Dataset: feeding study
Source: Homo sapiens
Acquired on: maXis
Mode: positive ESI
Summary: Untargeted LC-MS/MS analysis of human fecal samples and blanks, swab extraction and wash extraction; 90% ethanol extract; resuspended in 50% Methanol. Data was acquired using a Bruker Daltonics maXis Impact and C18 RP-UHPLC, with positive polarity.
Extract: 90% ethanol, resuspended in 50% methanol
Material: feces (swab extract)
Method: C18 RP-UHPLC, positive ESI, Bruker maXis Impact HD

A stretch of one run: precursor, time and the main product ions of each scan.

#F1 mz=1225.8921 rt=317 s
{"peak_list": [[373.281,100],[355.270,71],[374.284,37],[817.597,35],[818.600,22],[356.273,20],[799.586,12],[391.291,11],[800.589,6],[819.603,6],[375.287,5],[781.575,4],[392.294,3],[357.276,3],[337.259,2],[782.578,2]]}

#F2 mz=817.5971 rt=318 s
{"peak_list": [[355.270,100],[373.281,78],[356.273,50],[374.284,26],[337.259,9],[357.276,6],[245.158,5],[319.248,4],[375.287,3],[391.291,3],[213.167,2],[338.262,2]]}

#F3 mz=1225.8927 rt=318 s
{"peak_list": [[373.281,100],[355.270,62],[817.596,29],[374.284,29],[356.273,16],[818.600,16],[799.586,9],[391.291,8],[800.589,5],[819.603,4],[375.287,4],[781.575,3],[392.295,2],[357.276,2]]}

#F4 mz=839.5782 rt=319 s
{"peak_list": [[431.284,100],[432.288,27],[355.269,16],[373.280,8],[356.273,7],[449.295,6],[374.284,4],[433.290,4],[839.578,3]]}

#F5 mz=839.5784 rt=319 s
{"peak_list": [[431.284,100],[432.287,27],[355.269,21],[373.280,10],[356.273,8],[449.294,5],[374.284,5],[433.290,4],[839.574,3],[429.269,2],[382.282,2]]}

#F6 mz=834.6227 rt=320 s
{"peak_list": [[355.269,100],[431.284,94],[373.280,81],[356.273,25],[426.328,21],[374.283,19],[391.290,7],[432.288,7],[427.333,6],[449.295,6],[429.267,4],[337.259,3],[392.294,3],[817.596,2],[375.287,2]]}

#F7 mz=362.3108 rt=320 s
{"peak_list": [[362.311,100],[270.247,86],[91.055,53],[271.251,11],[92.059,4]]}

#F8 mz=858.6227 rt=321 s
{"peak_list": [[414.307,100],[432.318,32],[415.311,29],[433.321,10],[339.275,7],[450.329,6],[399.333,4],[416.313,4],[355.270,4],[417.343,4],[381.322,3],[373.279,2],[321.263,2],[451.333,2]]}

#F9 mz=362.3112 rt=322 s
{"peak_list": [[362.311,100],[270.247,80],[91.056,62],[271.250,11],[92.059,4],[105.068,2]]}

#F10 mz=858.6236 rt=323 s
{"peak_list": [[414.308,100],[432.318,28],[415.311,28],[399.332,25],[381.321,22],[355.269,20],[417.342,18],[373.281,10],[433.320,9],[400.337,7],[339.275,7],[450.330,6],[416.314,6],[382.323,5],[418.344,4],[356.273,4],[201.167,2],[363.312,2],[175.150,2],[374.283,2],[340.276,2],[158.084,2]]}

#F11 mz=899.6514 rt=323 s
{"peak_list": [[414.307,100],[432.318,26],[415.309,22],[433.320,10],[339.278,9],[450.330,6],[416.315,5],[321.265,5],[399.332,4],[381.328,4],[355.272,3],[615.323,3],[201.168,3],[123.083,3],[489.327,3],[616.331,3],[303.176,2],[417.342,2],[157.089,2],[158.082,2]]}

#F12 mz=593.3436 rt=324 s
{"peak_list": [[180.105,100],[303.176,54],[343.172,15],[181.108,12],[304.179,11],[344.178,10],[468.258,10],[124.077,7],[469.261,3],[345.182,2]]}

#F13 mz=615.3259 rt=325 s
{"peak_list": [[313.157,100],[202.087,45],[325.158,44],[615.323,37],[314.161,22],[326.161,11],[490.242,7],[180.105,7],[203.090,6],[146.060,5],[281.166,4],[367.164,4],[303.176,4],[190.086,4],[137.059,3],[365.145,3],[315.164,2],[347.135,2],[327.164,2]]}

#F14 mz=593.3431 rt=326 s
{"peak_list": [[180.105,100],[303.175,49],[343.171,13],[181.108,11],[304.179,10],[344.178,9],[468.257,8],[124.077,7],[469.260,3]]}

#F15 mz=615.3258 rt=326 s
{"peak_list": [[313.158,100],[325.157,46],[202.086,46],[615.326,30],[314.159,13],[490.240,11],[181.088,9],[326.164,9],[203.089,7],[123.042,6],[146.060,5],[367.174,5],[295.157,5],[195.104,5],[197.082,5],[281.165,4],[237.112,4],[180.104,4],[209.083,4],[109.066,4],[366.163,3],[139.077,3],[303.173,3],[97.066,3],[211.095,3],[311.149,3],[613.336,3],[190.085,3]]}

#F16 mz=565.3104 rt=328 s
{"peak_list": [[355.269,100],[356.273,28],[175.026,12],[213.167,10],[247.176,8],[147.118,6],[227.147,6],[123.081,6],[199.152,6],[209.080,5],[563.356,5],[173.136,5],[121.103,5],[133.102,5],[245.157,5],[337.259,4],[323.156,4],[99.045,4],[123.045,4],[207.140,4],[97.068,4],[145.105,4],[251.130,4],[107.087,4],[241.200,4],[195.101,4],[277.111,4],[237.113,4]]}

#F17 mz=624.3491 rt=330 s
{"peak_list": [[622.040,100],[414.307,47],[339.274,18],[201.167,15],[540.015,12],[415.311,12],[215.183,9],[158.083,8],[321.263,6],[340.277,5],[161.135,5],[175.150,4],[478.002,4],[558.029,3],[177.131,3],[149.134,3],[189.168,3],[455.996,3],[476.004,3],[135.119,3],[393.975,3],[331.960,2],[202.170,2],[147.118,2],[212.132,2],[238.149,2],[322.268,2],[416.311,2]]}

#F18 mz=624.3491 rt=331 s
{"peak_list": [[622.039,100],[414.307,16],[247.047,13],[540.016,11],[339.273,7],[415.311,5],[201.167,5],[477.998,4],[215.183,3],[158.083,3],[558.030,3],[393.977,3],[621.336,2],[476.000,2],[321.264,2],[455.994,2],[161.135,2],[622.334,2]]}

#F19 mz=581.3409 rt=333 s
{"peak_list": [[207.054,100],[355.270,80],[357.285,48],[171.032,31],[579.382,30],[123.043,26],[123.082,24],[209.082,24],[356.271,20],[161.046,19],[165.094,18],[579.328,17],[95.088,16],[193.086,16],[137.060,15],[181.088,14],[295.122,13],[329.162,13],[207.141,13],[177.091,13],[251.131,12],[135.119,12],[223.099,12],[579.278,12],[163.115,11],[263.129,11],[153.092,11],[307.193,10]]}

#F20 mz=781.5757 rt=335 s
{"peak_list": [[355.270,100],[373.280,91],[391.291,34],[374.284,28],[356.273,27],[337.259,26],[392.295,10],[338.263,7],[375.288,4],[319.248,4],[357.275,3]]}

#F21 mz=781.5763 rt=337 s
{"peak_list": [[355.271,100],[373.281,80],[337.259,30],[356.274,26],[391.291,23],[374.284,21],[338.263,9],[392.295,6],[319.248,5],[375.285,4],[357.277,4],[159.120,2]]}

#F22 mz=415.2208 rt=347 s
{"peak_list": [[119.087,100],[135.083,15],[107.088,12],[120.091,9],[123.044,8],[209.082,8],[91.056,7],[97.067,7],[135.120,7],[123.083,7],[145.105,6],[109.103,6],[149.135,5],[147.120,5],[355.272,5],[413.286,5],[161.134,5],[227.182,4],[159.120,4],[139.075,4],[211.153,4],[133.066,4],[133.106,4],[175.150,4],[171.120,4],[149.061,4],[199.150,4],[93.071,3]]}

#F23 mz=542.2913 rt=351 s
{"peak_list": [[151.078,100],[387.298,22],[191.110,21],[181.088,18],[123.082,16],[357.289,15],[123.043,14],[175.115,13],[205.129,13],[231.038,12],[177.092,11],[179.109,10],[197.082,10],[235.138,10],[312.259,9],[209.084,9],[121.103,8],[311.151,8],[137.060,8],[152.082,8],[295.157,8],[195.104,8],[237.116,7],[165.097,7],[444.324,7],[189.133,7],[249.226,7],[388.302,7]]}

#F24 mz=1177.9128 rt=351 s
{"peak_list": [[357.288,100],[358.291,27],[375.298,12],[359.294,3],[339.276,3],[376.302,3],[785.611,3]]}

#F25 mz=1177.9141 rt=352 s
{"peak_list": [[357.288,100],[358.291,27],[375.298,10],[359.294,4],[339.277,3],[376.302,3],[785.610,2]]}

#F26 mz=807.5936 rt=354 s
{"peak_list": [[415.291,100],[416.297,25],[433.300,18],[357.286,12],[137.059,11],[181.088,10],[223.099,10],[358.290,8],[97.066,7],[237.115,7],[413.187,7],[415.203,6],[805.458,6],[369.201,6],[255.126,6],[157.091,6],[211.099,6],[269.145,6],[123.045,5],[115.077,5],[393.163,5],[197.085,5],[99.046,5],[329.165,4],[139.010,4],[413.226,4],[195.103,4],[179.072,4]]}

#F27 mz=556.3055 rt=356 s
{"peak_list": [[165.094,100],[245.054,21],[324.260,11],[166.097,8],[149.099,7],[123.044,4],[312.262,4],[137.099,3],[237.114,3],[76.041,3],[246.058,2],[401.313,2],[337.113,2],[181.089,2],[249.228,2],[193.087,2],[197.083,2],[267.125,2]]}

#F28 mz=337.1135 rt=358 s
{"peak_list": [[337.113,100],[105.035,14],[149.064,9],[215.029,6],[197.016,5],[179.006,4],[160.995,4],[150.067,3],[106.039,3],[151.078,2],[216.033,1],[180.008,1],[198.019,1],[249.053,1],[171.120,1],[161.998,1],[165.093,1],[152.068,1],[107.088,1],[285.075,1],[177.129,1],[335.196,1],[97.067,1]]}

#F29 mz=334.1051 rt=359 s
{"peak_list": [[149.063,100],[105.036,43],[150.067,11],[179.006,7],[160.994,7],[197.017,6],[215.028,4],[151.077,4]]}

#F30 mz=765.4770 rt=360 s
{"peak_list": [[149.063,100],[397.321,42],[415.330,14],[398.324,14],[150.066,8],[416.337,4],[123.044,3],[337.112,2],[137.062,2],[453.217,2]]}

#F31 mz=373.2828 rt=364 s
{"peak_list": [[149.063,100],[105.036,23],[355.269,20],[159.119,9],[213.169,9],[337.263,8],[133.105,8],[150.066,7],[123.083,7],[107.087,6],[105.072,6],[147.122,6],[199.151,6],[119.088,5],[153.058,5],[157.106,5],[95.086,5],[209.136,4],[187.150,4],[145.104,4],[185.138,4],[121.104,4],[139.082,4],[161.134,4],[201.171,3],[81.069,3],[338.260,3],[123.119,3]]}

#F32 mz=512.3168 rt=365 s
{"peak_list": [[151.079,100],[126.025,21],[191.112,12],[152.083,8],[175.116,7],[123.043,7],[337.113,7],[189.133,6],[123.082,5],[387.297,5],[209.084,5],[161.098,5],[205.127,5],[177.094,4],[267.125,4],[362.246,4],[133.106,4],[97.067,3],[109.067,3],[195.103,3],[109.103,3],[181.090,3],[237.113,3],[374.244,3],[169.090,3],[135.083,2],[105.072,2],[388.304,2]]}

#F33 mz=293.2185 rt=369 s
{"peak_list": [[293.219,100],[109.066,11],[237.115,10],[95.052,9],[123.084,8],[151.116,8],[179.071,8],[107.088,7],[119.087,7],[137.097,7],[121.066,6],[95.088,6],[291.125,6],[79.056,5],[179.111,5],[105.072,5],[135.083,5],[163.078,4],[165.132,4],[107.051,4],[91.055,4],[161.099,4],[135.124,4],[83.088,4],[67.057,3],[163.116,3],[97.065,3],[123.048,3]]}

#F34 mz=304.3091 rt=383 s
{"peak_list": [[212.243,100],[91.056,94],[304.310,61],[213.247,9],[97.069,9],[123.082,9],[302.311,8],[92.059,7],[139.010,6],[169.091,4],[79.056,4],[137.099,4],[180.105,4],[105.072,4],[289.159,4],[165.095,4],[121.101,3],[111.044,3],[85.065,3],[127.078,3],[163.152,3],[109.072,3],[247.104,3],[175.036,3],[249.190,3],[249.110,3]]}

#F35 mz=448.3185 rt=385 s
{"peak_list": [[177.096,100],[137.064,88],[191.111,49],[163.080,27],[312.262,14],[373.284,13],[123.083,12],[178.098,12],[138.069,11],[165.095,10],[151.082,8],[313.264,7],[95.089,7],[149.138,7],[109.105,7],[163.152,7],[161.138,6],[135.120,6],[192.115,6],[153.134,6],[137.136,5],[175.114,5],[107.088,5],[147.088,5],[205.130,5],[237.228,5],[113.062,5],[161.102,5]]}

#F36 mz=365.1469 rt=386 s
{"peak_list": [[365.146,100],[123.084,13],[97.067,7],[123.047,6],[307.167,5],[193.090,5],[107.088,5],[277.149,4],[363.186,4],[121.065,4],[237.119,4],[101.064,4],[163.077,4],[105.037,4],[109.102,4],[179.073,4],[135.120,3],[119.088,3],[309.176,3],[221.089,3],[108.090,3],[137.098,3],[99.047,3],[363.263,3],[111.083,3],[111.048,3],[139.010,3],[133.105,3]]}

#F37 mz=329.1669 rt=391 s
{"peak_list": [[123.085,100],[137.100,95],[312.336,93],[97.067,69],[123.044,64],[255.128,59],[109.103,58],[197.086,49],[137.061,48],[99.049,40],[109.068,40],[139.081,39],[101.063,38],[183.068,38],[125.100,38],[111.046,37],[163.153,37],[106.090,35],[111.084,34],[286.314,34],[125.060,33],[151.079,33],[139.009,32],[107.089,29],[173.137,28],[135.080,28],[131.088,27],[159.123,27]]}

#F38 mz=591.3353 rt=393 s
{"peak_list": [[301.164,100],[180.107,37],[302.168,19],[303.179,17],[466.248,14],[299.148,9],[467.251,5],[181.110,4],[304.183,4],[124.079,3]]}

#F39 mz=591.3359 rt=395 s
{"peak_list": [[301.164,100],[180.107,38],[302.167,20],[303.179,18],[466.248,18],[467.252,5],[365.148,5],[299.150,5],[181.110,4],[304.182,4],[124.079,2]]}

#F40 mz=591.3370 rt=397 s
{"peak_list": [[301.165,100],[180.108,37],[302.168,19],[303.179,17],[466.249,13],[181.111,4],[299.149,4],[467.253,4],[304.183,3],[124.079,2],[273.169,2]]}

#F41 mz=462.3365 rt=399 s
{"peak_list": [[151.080,100],[191.112,15],[152.083,11],[123.083,7],[177.098,7],[175.118,6],[205.129,5],[165.096,5],[312.265,4],[387.306,4],[109.105,3],[135.084,3],[189.133,3],[95.088,3],[97.068,2],[149.137,2],[369.290,2]]}

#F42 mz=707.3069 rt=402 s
{"peak_list": [[365.148,100],[705.446,34],[366.151,24],[367.156,3],[123.046,3],[243.109,2],[237.117,2],[197.086,2]]}

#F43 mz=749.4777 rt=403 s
{"peak_list": [[749.473,100],[365.150,6],[177.119,5],[133.091,5],[209.086,4],[181.091,4],[123.044,4],[123.084,4],[291.237,3],[137.062,3],[223.103,3],[121.068,3],[451.244,3],[295.161,3],[329.163,3],[169.093,3],[179.074,3],[89.061,3],[195.106,3],[747.444,3],[197.085,2],[271.127,2],[407.220,2],[747.385,2],[177.094,2],[97.069,2],[409.209,2],[165.094,2]]}

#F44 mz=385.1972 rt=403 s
{"peak_list": [[123.083,100],[255.130,97],[183.069,72],[179.111,57],[137.061,51],[121.103,51],[123.044,48],[121.065,46],[109.069,39],[181.088,39],[383.288,36],[139.077,35],[195.103,35],[137.101,33],[97.066,32],[311.155,27],[95.088,27],[163.081,26],[151.157,25],[125.063,25],[385.195,25],[197.087,24],[223.101,24],[135.084,24],[135.120,23],[237.121,22],[383.215,21],[109.105,21]]}

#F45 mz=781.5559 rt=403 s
{"peak_list": [[781.554,100],[365.146,3],[779.475,3],[123.045,3],[439.241,3],[779.980,2],[193.089,2],[255.129,2],[123.085,2],[197.086,2],[223.101,2],[441.225,2],[181.085,2],[195.105,2],[133.091,2],[183.066,2],[443.237,2],[97.067,2],[385.196,2],[281.143,2],[151.081,1],[209.086,1],[237.117,1],[381.204,1],[253.115,1],[153.057,1],[251.102,1],[179.074,1]]}

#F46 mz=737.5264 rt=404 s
{"peak_list": [[737.527,100],[123.046,2],[197.086,2],[223.100,2],[123.082,2],[113.063,2],[237.118,2],[195.108,2],[133.089,1],[325.173,1],[137.063,1],[735.445,1],[97.069,1],[251.133,1],[193.088,1],[181.091,1],[265.113,1],[89.063,1],[271.125,1],[325.139,1],[207.106,1],[321.177,1],[379.182,1],[365.147,1],[734.453,1],[323.159,1],[269.145,1],[705.443,1]]}

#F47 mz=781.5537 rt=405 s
{"peak_list": [[781.555,100],[209.086,3],[181.090,3],[237.120,2],[423.213,2],[123.046,2],[441.225,2],[211.100,2],[137.062,2],[779.437,2],[137.100,2],[123.084,2],[97.067,2],[323.157,2],[295.162,2],[403.211,1],[443.237,1],[169.091,1],[399.209,1],[251.132,1],[311.155,1],[193.087,1],[197.085,1],[381.204,1],[309.175,1],[253.110,1],[437.228,1],[365.148,1]]}

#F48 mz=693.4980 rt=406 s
{"peak_list": [[693.499,100],[383.216,7],[123.047,2],[384.221,2],[181.088,2],[365.152,1],[123.086,1],[97.067,1],[279.128,1],[329.168,1],[223.101,1],[691.485,1],[107.089,1],[335.190,1],[237.119,1],[221.122,1],[691.374,1],[209.087,1],[169.089,1],[137.063,1],[139.080,1],[337.173,1],[197.085,1],[255.124,1],[335.158,1],[113.063,1],[335.231,1],[423.213,1]]}

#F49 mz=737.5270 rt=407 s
{"peak_list": [[737.527,100],[383.217,21],[123.046,2],[381.201,2],[384.218,2],[209.086,2],[267.131,1],[379.224,1],[197.084,1],[397.197,1],[179.111,1],[735.450,1],[185.090,1],[377.170,1],[293.144,1],[195.105,1],[327.154,1],[377.204,1],[377.278,1],[367.185,1],[113.063,1],[365.170,1],[237.119,1],[181.089,1],[255.131,1],[259.159,1],[211.100,1],[179.075,1]]}

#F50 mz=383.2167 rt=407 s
{"peak_list": [[383.216,100],[327.152,21],[267.129,9],[281.145,8],[328.156,3],[207.068,3],[123.045,2],[181.089,2],[123.084,1],[261.117,1],[253.077,1],[271.088,1],[237.118,1],[95.088,1],[97.069,1],[268.133,1],[282.150,1],[209.085,1],[225.079,1],[109.105,1],[113.061,1],[193.089,1],[197.084,1],[309.141,1],[179.073,1],[121.063,1],[139.078,1],[381.195,1]]}

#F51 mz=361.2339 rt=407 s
{"peak_list": [[129.022,100],[139.006,22],[185.086,22],[111.011,19],[157.018,7],[130.025,5],[68.999,3]]}
